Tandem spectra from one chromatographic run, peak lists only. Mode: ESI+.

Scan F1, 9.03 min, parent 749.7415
> 30 %:
632.631 650.642
10–30 %:
264.268 749.748
≤ 10 %:
59.063 282.278 614.628

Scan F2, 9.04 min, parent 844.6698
> 30 %:
195.035 844.675
10–30 %:
786.598
≤ 10 %:
116.967 184.073 632.640

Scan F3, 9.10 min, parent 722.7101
> 30 %:
722.711
10–30 %:
59.063
≤ 10 %:
278.279 369.350 425.359 425.383 451.385 477.389 575.478 579.356 628.644 646.643 664.664 704.681 705.501 720.413

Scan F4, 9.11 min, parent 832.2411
> 30 %:
832.236
10–30 %:
355.068
≤ 10 %:
184.073 207.034 221.083 266.995 281.050 299.064 341.017 400.990 415.041 429.088 503.105 577.122 600.498 649.523 773.502 815.214

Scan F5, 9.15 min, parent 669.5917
> 30 %:
59.063 195.029 369.351 369.360 475.208
10–30 %:
71.091 147.119

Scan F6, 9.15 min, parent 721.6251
> 30 %:
721.617
10–30 %:
59.063 686.629
≤ 10 %:
184.072 365.328 370.369 580.521 580.543 604.627 686.640

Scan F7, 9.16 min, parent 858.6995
> 30 %:
195.036 858.692
≤ 10 %:
116.968 184.073 599.507 601.498 646.660 759.566 763.506 775.538 793.576

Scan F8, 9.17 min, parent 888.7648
> 30 %:
853.728 888.758
10–30 %:
597.487
≤ 10 %:
571.469 573.491 575.499 577.520 591.487 835.708

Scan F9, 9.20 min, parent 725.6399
> 30 %:
725.636
10–30 %:
59.063
≤ 10 %:
195.031 370.349 452.345 542.486 666.474 666.504 667.247 667.667 708.508 723.325

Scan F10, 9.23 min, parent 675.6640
> 30 %:
360.352 640.628
10–30 %:
675.663

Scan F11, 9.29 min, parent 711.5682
> 30 %:
711.564
10–30 %:
438.370 578.522
≤ 10 %:
99.079 325.210 343.225 369.347 369.367 370.355 409.326 410.324 411.345 412.348 437.363 439.389 440.381 465.402 466.394 468.410 494.419 496.437 522.459 523.464 524.479 550.492 577.523 606.550 693.634 693.689

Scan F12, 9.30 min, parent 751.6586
> 30 %:
751.656
10–30 %:
710.386 716.553
≤ 10 %:
59.061 59.072 365.155 365.166 370.342

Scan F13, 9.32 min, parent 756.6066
> 30 %:
696.590 756.608
10–30 %:
337.240
≤ 10 %:
100.114 184.073 355.258 373.265 397.293 698.621 714.606

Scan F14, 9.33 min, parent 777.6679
> 30 %:
777.670
≤ 10 %:
59.062 577.517 578.510 640.605 641.626 660.667 678.681 717.592

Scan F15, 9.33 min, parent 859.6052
> 30 %:
195.036
≤ 10 %:
116.966 841.608

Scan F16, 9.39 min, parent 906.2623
> 30 %:
906.259
10–30 %:
355.070 429.089
≤ 10 %:
184.073 221.085 281.051 295.104 341.018 359.033 369.121 400.986 415.034 503.107 577.135 651.150 870.755 889.236

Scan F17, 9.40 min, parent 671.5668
> 30 %:
369.350
10–30 %:
175.148 195.030 285.246 636.591

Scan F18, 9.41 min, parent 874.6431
> 30 %:
217.018 680.618 874.656
≤ 10 %:
575.485 601.525 856.750 857.716

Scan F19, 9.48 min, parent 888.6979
> 30 %:
577.518 589.480 591.499 601.517 615.498 871.736
10–30 %:
569.455 575.502
≤ 10 %:
277.215 543.441 567.443 603.532 617.515 853.720

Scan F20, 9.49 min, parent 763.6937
> 30 %:
466.392 490.396 575.504 576.504 578.517 604.541
10–30 %:
184.071 463.375 464.380 465.392 468.412 489.392 492.424 517.429 518.430 520.448 521.460 547.474 548.470 550.490 552.526 603.545 745.728 746.636
≤ 10 %:
100.116 185.079 462.362 467.388 491.400 492.407 494.433 522.447 522.464 546.462 549.486 728.582

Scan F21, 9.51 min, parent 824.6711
> 30 %:
824.671
10–30 %:
601.513
≤ 10 %:
161.133 184.075 264.269 339.284 479.403 502.505 520.501 525.392 527.409 537.486 551.446 551.478 551.505 575.493 623.500 640.599 641.597 681.627 718.594 764.571 765.485 765.569 765.583 765.601 766.568 806.734 806.775 807.749

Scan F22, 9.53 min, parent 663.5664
> 30 %:
295.228 369.351 663.564
10–30 %:
277.214
≤ 10 %:
495.263 607.410

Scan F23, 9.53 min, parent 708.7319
> 30 %:
367.331 369.350 673.589 708.725
10–30 %:
370.366 607.384 667.236
≤ 10 %:
59.063 147.120 149.128 163.147 243.222 295.230 305.247 514.338 655.729 691.599

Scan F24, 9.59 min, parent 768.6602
> 30 %:
184.074 732.707 750.726 751.630
10–30 %:
151.075 191.107 355.260 397.323 465.368 467.374 495.417 522.468 523.455 524.467 545.427 578.510 579.531 627.564 743.616
≤ 10 %:
95.084 149.134 163.142 187.149 205.118 466.426 477.454 494.426 521.457 601.496 627.493 627.520

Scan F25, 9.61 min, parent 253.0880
> 30 %:
59.063 116.968 195.036
10–30 %:
253.090
≤ 10 %:
134.979

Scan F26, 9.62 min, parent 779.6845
> 30 %:
779.684
10–30 %:
744.624
≤ 10 %:
59.063 210.009 221.047 474.328 489.316 490.323 492.351 508.332 738.409 761.749 762.628

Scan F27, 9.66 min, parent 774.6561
> 30 %:
551.505 774.658
10–30 %:
184.074 501.391
≤ 10 %:
161.133 739.699 757.648

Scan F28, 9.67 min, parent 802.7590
> 30 %:
601.515 784.756
10–30 %:
184.072 264.269 502.499 503.407 505.422 545.460 547.466 573.481 578.522 579.526
≤ 10 %:
493.428 507.439 519.438 522.521 528.413 529.416 540.523 557.457 561.486 587.500 599.502 785.655

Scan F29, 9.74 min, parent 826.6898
> 30 %:
603.532 826.687
10–30 %:
527.404
≤ 10 %:
161.132 184.074 525.394 529.418 767.593 809.753

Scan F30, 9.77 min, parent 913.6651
> 30 %:
913.661
10–30 %:
602.519
≤ 10 %:
576.514 577.525 578.518 599.503 600.506 601.513 603.531 604.531 613.475 616.502 626.510 828.535 878.720 878.785 896.598 896.716 896.740 896.778

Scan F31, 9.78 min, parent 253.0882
> 30 %:
59.063 116.968 195.036
10–30 %:
253.089
≤ 10 %:
134.979

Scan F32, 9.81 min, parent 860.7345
> 30 %:
549.485 860.729
10–30 %:
551.499 843.708
≤ 10 %:
547.477 573.492 575.504 577.519 587.463 589.475

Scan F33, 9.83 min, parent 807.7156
> 30 %:
807.718
10–30 %:
59.063
≤ 10 %:
184.075

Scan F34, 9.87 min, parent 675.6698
> 30 %:
658.648
10–30 %:
338.342 640.624 675.678
≤ 10 %:
303.304 321.320

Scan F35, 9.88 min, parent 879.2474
> 30 %:
355.067 371.103 797.673 879.251
10–30 %:
341.006 372.106 445.118 578.529
≤ 10 %:
59.065 184.064 223.066 236.238 281.055 356.067 373.097 429.101 685.450

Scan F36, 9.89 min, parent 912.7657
> 30 %:
601.516 912.761
10–30 %:
603.532 895.730
≤ 10 %:
577.517 599.500 613.482 625.519

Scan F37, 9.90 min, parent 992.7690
> 30 %:
992.763
10–30 %:
647.497 798.666
≤ 10 %:
145.100 217.022 293.223 367.266 385.259 391.285 649.530 669.500 671.496 671.525 695.494 695.535 797.654 797.688 975.650 975.744

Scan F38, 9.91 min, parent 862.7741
> 30 %:
549.484 575.501 577.517
10–30 %:
551.500 603.532 845.717
≤ 10 %:
547.473 589.481

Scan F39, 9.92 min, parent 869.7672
> 30 %:
548.473 571.470 572.474 573.486 574.489 575.501 576.505 596.473 598.490 852.713
10–30 %:
547.471 570.456 595.469 597.486 599.498 600.505 834.698
≤ 10 %:
259.206 261.220 337.274 569.454 602.518 623.500 624.504 866.944

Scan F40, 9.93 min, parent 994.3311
> 30 %:
994.323
10–30 %:
221.087 295.099 369.135 649.503
≤ 10 %:
195.039 225.039 239.095 281.053 295.116 369.117 443.123 443.155 647.506 648.500 673.515

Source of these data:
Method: positive mode
Run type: pooled QC
Dataset: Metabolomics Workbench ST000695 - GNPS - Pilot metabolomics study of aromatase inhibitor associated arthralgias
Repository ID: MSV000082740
